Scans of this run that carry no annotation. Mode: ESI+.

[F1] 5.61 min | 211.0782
very strong [above 60% of base peak]:
211.0771
medium [5-25%]:
86.0697,98.0270,138.0820,154.0283,183.0844
weak [below 5%]:
84.9336,87.0677,110.0270,113.0358,113.0778,115.0563,127.0608,137.0441,143.9500,144.0245,155.0320,155.1103,171.1448,184.0911,185.1046,195.0561,205.9606,209.0616

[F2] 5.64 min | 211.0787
very strong [above 60% of base peak]:
211.0783
medium [5-25%]:
86.0689,98.0300,114.0558,138.0847,154.0253,183.0928
weak [below 5%]:
96.0504,111.9912,122.0427,125.0275,126.0386,134.0408,139.0858,143.0714,151.9038,153.0205,155.0329,155.1055,156.1094,167.0995,169.0211,184.0885,185.1111,191.9998,193.0371,196.8549,204.9738

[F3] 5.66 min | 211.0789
very strong [above 60% of base peak]:
211.0797
medium [5-25%]:
86.0689,98.0308,183.0943
weak [below 5%]:
80.0257,93.0416,110.0247,115.0490,123.0536,125.9402,127.0450,130.0248,138.0841,139.0880,140.0893,141.1008,149.9985,153.0170,154.0228,155.0290,155.1063,165.0082,169.8882,185.1075,189.0203,193.0192,194.0530,200.9672

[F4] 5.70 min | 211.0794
very strong [above 60% of base peak]:
211.0798
medium [5-25%]:
86.0688,98.0294,183.0936
weak [below 5%]:
114.0535,117.0257,127.0452,138.0852,152.0230,154.0262,155.1029,166.0722,167.1081,171.0591,183.0562,184.0970,185.9647,194.0637,209.0719

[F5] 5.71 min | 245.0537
very strong [above 60% of base peak]:
120.0425,245.0557
medium [5-25%]:
86.0757,94.9866,99.0334,116.9123,121.0435,124.0469,126.0377,128.0671,130.9602,133.9317,141.0539,152.0210,154.0299,157.0338,174.0568,184.0538,189.0244,199.1116,202.8324,212.0789,212.1108,214.2578,217.0653,231.9953,240.8371,243.1816

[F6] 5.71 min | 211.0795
very strong [above 60% of base peak]:
211.0800
medium [5-25%]:
86.0690,154.0244,183.0951
weak [below 5%]:
82.0386,98.0295,110.0409,114.0576,120.9959,126.0778,127.0525,128.0339,138.0850,148.0675,153.0149,154.0501,155.1097,159.9533,165.0244,168.0182,169.0187,171.0587,180.1053,185.1098,189.0194,192.0982,193.0690,194.0553

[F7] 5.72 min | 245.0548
very strong [above 60% of base peak]:
245.0540
strong [25-60%]:
98.0294,120.0436
medium [5-25%]:
81.0410,117.9289,121.0468,124.0377,138.0398,148.9652,153.0213,154.0236,157.0588,170.9067,174.0771,181.0423,181.9709,183.0140,184.0037,184.0423,194.0874,198.0685,201.0439,202.0787,217.9240,218.0681,228.9923,234.0533,238.8379

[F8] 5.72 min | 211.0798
very strong [above 60% of base peak]:
211.0798
medium [5-25%]:
86.0689,98.0288,138.0851
weak [below 5%]:
84.0419,87.0689,99.0323,105.9959,107.8770,113.0338,114.0561,126.0541,153.0198,154.0298,155.0313,155.1053,166.0738,167.1043,168.0489,168.0870,183.0888,183.1086,184.0992,184.9673,189.0275,193.0173,194.0593

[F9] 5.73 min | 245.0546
very strong [above 60% of base peak]:
245.0512
strong [25-60%]:
120.0454,154.0227
medium [5-25%]:
98.0298,102.9379,107.0239,117.9631,124.0492,125.0578,148.9219,148.9552,168.0612,185.0755,186.8873,198.9478,212.0738,219.0174,220.8415,223.0817,227.1023,234.0464
weak [below 5%]:
217.0712

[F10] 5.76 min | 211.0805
very strong [above 60% of base peak]:
211.0800
medium [5-25%]:
86.0692,98.0302,154.0279,183.0949
weak [below 5%]:
96.0510,110.0278,113.0064,114.0549,127.0414,130.8922,137.0188,138.0848,140.1037,163.0412,184.0937,186.9348,194.0632

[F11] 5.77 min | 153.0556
very strong [above 60% of base peak]:
153.0564
strong [25-60%]:
123.0520
medium [5-25%]:
81.0441,110.0255,110.0384,111.9512,121.0373,124.0584,130.9632,135.0526,136.9854,151.0707

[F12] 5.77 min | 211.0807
very strong [above 60% of base peak]:
211.0802
medium [5-25%]:
86.0708,98.0301,138.0850,154.0251,183.0880
weak [below 5%]:
85.0390,97.0083,114.0534,126.0545,127.0474,135.0739,140.1033,143.9527,147.0195,153.0188,154.0463,155.0272,155.0916,165.0536,170.0252,171.8923,194.0586,195.0437,207.9925,209.0589

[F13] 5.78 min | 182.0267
very strong [above 60% of base peak]:
182.0275
strong [25-60%]:
153.0930,164.0198
medium [5-25%]:
98.0195,99.0486,99.9230,106.9108,110.0362,122.0227,123.0431,131.0389,134.0415,135.0473,138.0290,139.0187,139.0861,140.0269,147.9984,155.0694,159.9214,165.0451,168.0414,169.8884,170.9787

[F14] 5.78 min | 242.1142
very strong [above 60% of base peak]:
242.1120
strong [25-60%]:
225.0916
medium [5-25%]:
112.0422,113.0736,114.0077,140.0736,141.0582,165.9795,197.1100,216.0554,220.0353,226.1071
weak [below 5%]:
84.0513,85.0115,86.0687,105.0394,113.0016,116.9670,124.0401,153.0033,170.0512,170.9927,181.0439,193.0777,200.9377,207.0538,223.0919,225.0523

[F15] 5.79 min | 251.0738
very strong [above 60% of base peak]:
251.0755
strong [25-60%]:
110.0384
medium [5-25%]:
82.0261,83.0377,86.0697,95.0304,98.9438,108.0107,139.8399,148.9650,152.0901,166.0054,174.9945,177.0255,190.0596,190.0789,195.0552,203.0405,205.0851,211.0844,223.0863,234.0511
weak [below 5%]:
137.0687,170.0550,178.0763,231.9641,232.0287,236.9576

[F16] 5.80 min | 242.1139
very strong [above 60% of base peak]:
242.1148
strong [25-60%]:
225.0922
medium [5-25%]:
84.0525,85.0150,86.0678,113.0697,120.0454,129.0634,141.0623,142.8766,152.0936,169.0519,197.1105,225.0518,226.0665
weak [below 5%]:
84.0181,95.0232,112.0426,112.9993,114.0050,180.0841,184.8760,198.1050,200.1422,201.0800,210.0207,220.0260,220.8394

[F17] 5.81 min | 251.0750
very strong [above 60% of base peak]:
251.0746
strong [25-60%]:
110.0382
medium [5-25%]:
84.0569,124.0148,139.0079,139.1082,146.0272,161.0095,171.0250,177.9577,178.0805,184.8811,184.9683,195.0691,197.0623,211.0825,216.9105,223.0856,232.0312,234.0688,240.0859,244.0136
weak [below 5%]:
129.0706,212.9113

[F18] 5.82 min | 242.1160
very strong [above 60% of base peak]:
225.0942,242.1138
medium [5-25%]:
84.0525,85.0548,86.0688,98.0324,112.0405,113.0748,120.0450,123.9978,141.0496,153.0209,154.0312,173.9690,181.0433,194.9404,199.1258,200.1416,207.9625,210.0184,214.9633,226.0997
weak [below 5%]:
102.9222,113.0015,129.0724,143.0271,183.0442,215.0742

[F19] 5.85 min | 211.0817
very strong [above 60% of base peak]:
211.0817
medium [5-25%]:
86.0705,98.0301,138.0871,154.0287,183.0888
weak [below 5%]:
84.0521,87.0722,99.0311,111.9910,114.0420,114.0573,115.0509,127.0499,140.0937,153.0200,154.0061,155.1066,163.0976,167.0741,193.0223

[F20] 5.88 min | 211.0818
very strong [above 60% of base peak]:
211.0815
medium [5-25%]:
86.0705,98.0306,154.0269,155.1071,183.0947
weak [below 5%]:
87.9906,100.0447,114.0583,127.0502,137.0315,138.0817,139.0893,140.1033,148.9659,150.0819,156.1156,167.1022,192.0269,209.2501

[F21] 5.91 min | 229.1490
very strong [above 60% of base peak]:
181.0458,229.1486
medium [5-25%]:
81.0450,85.0697,89.0307,95.0569,99.0203,101.0290,107.0490,113.0473,113.0845,120.0483,122.0479,125.0350,125.0557,136.8951,144.9923,148.0112,153.0826,159.0866,169.0383,174.9363,180.9581,181.0102,183.0947,191.1088,200.8699,200.9177

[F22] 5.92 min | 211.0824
very strong [above 60% of base peak]:
211.0827
medium [5-25%]:
86.0695,98.0300,114.0568,154.0239,183.0982
weak [below 5%]:
84.9336,85.0738,110.0281,111.9932,125.0332,127.0448,138.0872,145.9656,153.0216,155.0298,165.0807,166.9149,167.1040,168.0898,169.0288,188.9127

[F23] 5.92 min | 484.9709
very strong [above 60% of base peak]:
484.9723
medium [5-25%]:
300.9683
weak [below 5%]:
85.0216,147.0699,148.9989,186.9201,209.9486,212.0856,214.0551,223.0009,223.9995,224.9761,225.9722,226.9685,227.9728,228.7802,230.9320,281.9849,284.9449,286.7690,292.9865,303.0973,304.0840,306.9843,336.9593,384.9272,450.1270,482.1203

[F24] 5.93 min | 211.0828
very strong [above 60% of base peak]:
211.0825
medium [5-25%]:
86.0701,98.0305,138.0880,154.0294
weak [below 5%]:
95.0638,97.0104,99.0359,114.0584,121.0304,124.0480,125.0325,127.0482,141.0580,148.9645,155.1096,164.0549,166.0698,167.0746,183.0956,194.0659

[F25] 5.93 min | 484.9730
very strong [above 60% of base peak]:
484.9721
weak [below 5%]:
86.0725,143.0448,147.0198,167.0080,169.0289,192.8589,223.0000,224.0003,224.9844,225.9778,225.9957,226.0395,226.9744,227.9732,282.9630,299.9947,300.9648,304.9463,314.9839,338.7336,355.9724,356.9714,381.6853,386.8324,400.8369,406.9906,412.4022

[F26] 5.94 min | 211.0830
very strong [above 60% of base peak]:
211.0829
medium [5-25%]:
86.0695,98.0305,154.0279,155.1094,183.0956
weak [below 5%]:
74.9078,87.0750,102.0294,109.0453,114.0582,126.0366,127.0582,156.0310,156.0955,166.0759,180.0226,183.1329,184.1043,193.0391,194.0597

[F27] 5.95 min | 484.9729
very strong [above 60% of base peak]:
484.9749
weak [below 5%]:
78.9973,86.0773,173.9950,177.1059,184.9730,219.0463,224.9898,225.9923,227.0035,230.0479,233.0558,239.0974,243.8140,276.8567,279.0359,292.9767,300.9815,306.9917,312.0468,339.2885,353.0673,356.9650,360.0733,371.0707,376.7612,384.0583,395.3951

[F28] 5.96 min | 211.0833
very strong [above 60% of base peak]:
211.0832
medium [5-25%]:
86.0702,154.0306
weak [below 5%]:
84.9234,87.0734,98.0300,114.0595,125.0426,126.0066,127.0486,128.0537,134.0726,137.0252,138.0891,139.0899,155.1222,159.9411,165.0907,170.1402,182.0206,182.0618,183.0937,184.0851,184.1032,185.1149

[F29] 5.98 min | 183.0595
very strong [above 60% of base peak]:
112.0289,183.0562
strong [25-60%]:
86.0707,96.0259,110.0399,112.0800,123.9993,132.9323,133.0351,134.0333,141.8983,142.0099,148.9276,154.0914,155.0747,166.0352
medium [5-25%]:
126.9728,127.0847,146.8977,159.9227,164.0250

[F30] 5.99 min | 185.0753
very strong [above 60% of base peak]:
185.0763
strong [25-60%]:
86.0719
medium [5-25%]:
93.9252,110.0357,112.0779,114.0594,114.9237,115.9323,118.9089,132.9253,134.9237,140.0745,141.0759,141.8755,142.9071,143.9187,143.9718,145.9151,146.0349,151.9850,152.0221,155.9959,157.0908,161.9191,173.0248,173.0425,174.0343,182.9239

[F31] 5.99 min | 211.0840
very strong [above 60% of base peak]:
211.0839
medium [5-25%]:
86.0718,98.0278,183.0989
weak [below 5%]:
81.0488,84.9360,85.9474,95.8717,114.0609,136.0635,138.0897,140.0975,154.0280,155.0327,155.1094,155.1223,165.0432,165.0986,184.1258,194.0607,209.0507

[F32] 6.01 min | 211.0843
very strong [above 60% of base peak]:
211.0842
medium [5-25%]:
86.0708,98.0307
weak [below 5%]:
87.0733,93.0191,99.0344,110.0275,112.0464,114.0633,138.0911,139.9503,140.1806,151.1093,153.0220,154.0275,155.0258,155.1147,156.0827,164.0561,169.0479,183.0982,184.1037,195.0596,196.0158

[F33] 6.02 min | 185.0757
very strong [above 60% of base peak]:
185.0764
strong [25-60%]:
161.9289
medium [5-25%]:
84.9350,85.0771,86.0746,92.9215,109.0216,112.0816,112.9203,112.9573,114.0589,114.9234,115.9270,116.0358,117.9343,119.9395,123.9716,126.0503,130.9444,143.0152,150.9095,150.9283,156.0804,162.9180,163.9176,165.0937,171.9263,179.9272

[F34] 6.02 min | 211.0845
very strong [above 60% of base peak]:
211.0842
medium [5-25%]:
86.0707,98.0301,114.0573,183.0987
weak [below 5%]:
81.0093,84.0579,84.9355,87.0570,87.0735,100.0472,122.0473,124.0787,128.0549,136.0376,137.0349,138.0896,139.0887,154.0293,155.1095,156.0283,164.0026,167.0110,167.1062,168.0892,169.0294,185.1119,194.0557

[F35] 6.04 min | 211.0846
very strong [above 60% of base peak]:
211.0841
medium [5-25%]:
86.0715,98.0324,154.0340
weak [below 5%]:
87.0790,99.0322,114.0578,115.0591,127.0481,127.1113,138.0872,141.0656,146.0568,151.9869,155.1176,158.8500,166.0875,167.0004,168.0771,169.0302,183.0980,183.9181,187.0224,192.0182,193.1035,194.0611

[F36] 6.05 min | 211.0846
very strong [above 60% of base peak]:
211.0853
medium [5-25%]:
86.0706,98.0311,114.0580,138.0876,154.0275,183.0991
weak [below 5%]:
97.0426,109.0443,113.0381,113.0724,125.0364,126.0450,137.0081,139.0898,139.1075,140.1036,151.0193,151.0676,155.1126,165.0935,166.0632,166.9365,167.0233,169.0479,185.1175,193.0190,195.0751

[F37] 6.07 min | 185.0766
very strong [above 60% of base peak]:
185.0742
strong [25-60%]:
86.0721
medium [5-25%]:
97.0730,101.0040,102.9207,114.9218,114.9917,117.9235,123.0822,124.9578,143.9193,148.9742,152.0220,156.0789,157.0290,161.9576,165.0938,170.0218,178.9472,179.9302,180.9569
weak [below 5%]:
131.0030,132.9295

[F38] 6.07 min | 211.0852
very strong [above 60% of base peak]:
211.0838
medium [5-25%]:
86.0708,138.0880,183.0969
weak [below 5%]:
84.0558,96.0134,98.0324,110.0279,111.9361,112.9893,114.0554,123.0571,123.0721,135.0777,138.0672,140.1035,153.0281,154.0314,169.9882,184.0969,185.1191,187.0236,190.9834,194.0615

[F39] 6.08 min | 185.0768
very strong [above 60% of base peak]:
185.0765
medium [5-25%]:
86.0715,94.9139,95.0326,112.0726,116.9382,117.9275,117.9396,123.9767,132.9286,133.9340,134.9248,140.0705,150.9134,161.9625,167.9486,170.0597,172.8978

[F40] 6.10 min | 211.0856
very strong [above 60% of base peak]:
211.0860
medium [5-25%]:
86.0726,183.0998
weak [below 5%]:
87.0700,98.0309,100.0471,114.0578,120.9467,123.0139,127.0528,138.0893,149.0591,154.0340,155.0360,155.1129,156.1170,164.0756,165.0945,173.9716,178.0632,182.0639,184.0957,185.1127,193.0271,193.0770,195.0111

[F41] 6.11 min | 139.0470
very strong [above 60% of base peak]:
139.0489
strong [25-60%]:
121.0440
medium [5-25%]:
110.0501,116.9406,121.0283
weak [below 5%]:
119.9171

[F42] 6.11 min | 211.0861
very strong [above 60% of base peak]:
211.0852
medium [5-25%]:
86.0712,98.0307
weak [below 5%]:
87.0748,98.0694,114.0606,115.0596,127.0493,138.0873,139.0875,154.0303,155.1199,157.0060,166.0766,170.0483,183.0960,200.0914

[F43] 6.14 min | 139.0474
very strong [above 60% of base peak]:
139.0482
strong [25-60%]:
121.0421
medium [5-25%]:
95.0418,96.0413,109.0467,111.0616
weak [below 5%]:
98.9165

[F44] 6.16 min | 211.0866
very strong [above 60% of base peak]:
211.0865
medium [5-25%]:
86.0725,98.0315,114.0585,138.0895,154.0307,183.0924
weak [below 5%]:
86.0519,110.0368,115.0629,119.0135,125.0724,127.0593,153.0206,155.0359,155.1103,156.0321,167.1099,193.0217,193.1161,194.0634

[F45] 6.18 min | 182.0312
very strong [above 60% of base peak]:
182.0288
medium [5-25%]:
107.0253,110.0394,118.0315,125.0366,127.0910,133.0405,138.0513,140.0292,155.0759,164.0211,169.0077

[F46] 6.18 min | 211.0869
very strong [above 60% of base peak]:
211.0872
medium [5-25%]:
86.0723,98.0322,138.0918,183.0991
weak [below 5%]:
87.0788,99.0376,110.0480,114.0579,124.0689,125.0419,127.0521,137.0327,138.0145,139.0903,154.0302,155.0232,155.1143,165.0606,166.0766,166.0928,167.0971,169.0304,194.0692,195.0362

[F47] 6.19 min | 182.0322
very strong [above 60% of base peak]:
182.0321
medium [5-25%]:
84.0196,86.0744,127.0358,130.9596,138.0388,145.0350,153.0955,155.0717,156.0789
weak [below 5%]:
86.0315,125.0346,127.0900,140.0286,153.0558,164.0235,168.0181,169.9053

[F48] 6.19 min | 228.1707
very strong [above 60% of base peak]:
228.1702
strong [25-60%]:
181.0494
medium [5-25%]:
84.0537,86.0326,86.0748,116.9148,121.0306,141.0645,145.8917,148.9615,182.1180,186.9324,190.0110,199.1222
weak [below 5%]:
182.0549

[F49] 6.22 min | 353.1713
very strong [above 60% of base peak]:
353.1706
medium [5-25%]:
76.9830,96.0635,121.0318,135.0468,147.0417,153.0529,210.0500,224.0760,234.0591,245.1746,254.9600,276.0537,279.9882,302.8581,308.9141,313.2013,325.0028,331.0243,331.2037,332.1862,332.2154,348.0170
weak [below 5%]:
154.8970,207.0346

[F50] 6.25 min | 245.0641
very strong [above 60% of base peak]:
245.0623
strong [25-60%]:
120.0481
medium [5-25%]:
86.0723,103.0273,103.0936,121.0502,125.0305,125.0529,139.0714,145.9291,153.0243,154.0332,155.9327,163.9209,180.0137,186.9504,191.0564,203.0773,210.8652,217.0792,218.0683,220.8688,221.0908,224.0944,235.8301,240.8072,243.0527
weak [below 5%]:
99.0378

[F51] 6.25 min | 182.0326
very strong [above 60% of base peak]:
182.0306
medium [5-25%]:
81.0491,95.0328,99.0564,101.0408,110.0327,121.0428,122.0517,127.0907,140.0306,153.0974,156.0262,158.9150,163.0892,164.0266,169.0121
weak [below 5%]:
135.0561

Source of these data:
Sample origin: Escherichia coli
Mass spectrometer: maXis 4G
Extract: solid-phase extraction, methanol eluate
Material: culture supernatant
Medium: tryptic soy broth
Title: AMG Bloom Attack
